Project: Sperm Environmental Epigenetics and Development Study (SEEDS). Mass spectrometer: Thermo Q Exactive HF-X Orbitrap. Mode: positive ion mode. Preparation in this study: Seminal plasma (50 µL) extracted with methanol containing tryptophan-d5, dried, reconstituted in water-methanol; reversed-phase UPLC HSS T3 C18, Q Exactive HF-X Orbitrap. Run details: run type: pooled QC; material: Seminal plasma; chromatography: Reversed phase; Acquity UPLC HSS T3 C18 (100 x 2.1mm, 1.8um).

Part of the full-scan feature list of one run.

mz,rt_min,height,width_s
642.3292,4.37,3.9e6,5
578.2680,4.37,1.8e6,5
350.1784,4.39,8.3e6,7
516.7821,4.39,6.7e6,7
84.3808,4.39,5.5e6,7
355.5021,4.39,3.7e6,7
84.3816,4.39,3.6e6,7
84.4643,4.39,3.0e6,7
355.1665,4.39,2.4e6,7
84.4651,4.39,1.9e6,7
126.4455,4.39,1.1e6,7
616.3065,4.41,1.4e7,5
171.0631,4.41,3.7e6,7
391.5471,4.41,1.4e6,7
524.7644,4.41,1.2e6,5
449.8881,4.44,2.3e7,4
520.9986,4.44,8.4e6,4
521.7490,4.44,1.8e6,10
466.9040,4.46,2.7e7,4
247.1288,4.46,4.1e6,12
565.2642,4.46,4.0e6,5
565.0133,4.46,3.8e6,5
753.3497,4.46,1.5e6,5
565.7647,4.46,1.1e6,5
132.0809,4.48,2.6e7,4
170.0601,4.48,1.9e7,4
227.0790,4.48,1.4e7,5
160.0758,4.48,6.3e6,5
117.0571,4.48,5.6e6,4
396.2036,4.48,5.2e6,5
91.0543,4.48,3.6e6,4
458.8557,4.52,7.2e6,4
463.8451,4.52,6.8e6,4
679.2960,4.52,5.7e6,4
687.2786,4.52,2.7e6,5
571.2801,4.52,2.6e6,5
385.2556,4.52,2.4e6,11
482.4954,4.54,2.4e7,7
482.2447,4.54,2.3e7,7
642.6575,4.54,1.3e7,7
86.0964,4.54,9.4e6,5
482.9969,4.54,4.2e6,5
521.2393,4.54,2.7e6,5
694.6502,4.54,2.0e6,4
694.9845,4.54,1.2e6,5
665.3059,4.54,9.7e5,7
364.1876,4.57,1.5e6,5
556.2987,4.59,2.2e7,4
740.3937,4.59,1.3e7,4
445.0399,4.59,5.5e6,4
219.0541,4.59,4.0e6,8
229.1467,4.59,3.1e6,18
120.0657,4.59,1.5e6,12
243.5678,4.61,2.3e7,4
343.1611,4.61,2.2e7,7
124.0395,4.61,2.0e7,5
434.2148,4.61,1.8e7,5
457.3021,4.61,6.5e6,4
230.1519,4.61,5.8e6,5
229.1193,4.61,2.3e6,5
156.1021,4.61,2.0e6,4
96.0444,4.61,1.2e6,5
70.0652,4.61,9.1e5,7
120.9809,4.66,2.4e6,32
527.4884,4.66,2.3e6,7
230.1523,4.68,8.5e6,9
237.0793,4.68,3.7e6,367
273.1185,4.68,2.8e6,12
85.0285,4.68,2.5e6,6
228.9372,4.68,2.1e6,11
153.0523,4.68,1.7e6,7
137.0598,4.68,1.7e6,6
70.0653,4.68,1.7e6,10
229.3710,4.68,1.6e6,11
113.0597,4.68,1.1e6,10
549.2464,4.70,8.1e6,6
548.9957,4.70,7.7e6,4
479.2842,4.70,5.4e6,10
115.0755,4.70,1.4e6,6
155.0679,4.70,1.1e6,4
86.0965,4.73,2.8e7,13
127.0391,4.73,2.8e6,17
523.2484,4.73,2.0e6,14
501.2662,4.73,1.5e6,7
474.7307,4.75,4.7e6,7
552.7503,4.78,9.2e6,6
552.4995,4.78,8.6e6,9
229.1645,4.78,2.2e6,17
419.7317,4.78,1.5e6,10
277.6503,4.78,1.2e6,7
627.3156,4.80,1.4e6,6
622.9149,4.82,3.8e6,7
269.2222,4.82,3.1e6,16
623.1151,4.82,3.1e6,10
623.3158,4.82,1.5e6,8
653.0820,4.85,1.8e7,4
522.8676,4.85,1.7e7,4
522.4665,4.85,1.5e7,4
652.8313,4.85,1.2e7,4
523.0681,4.85,8.3e6,4
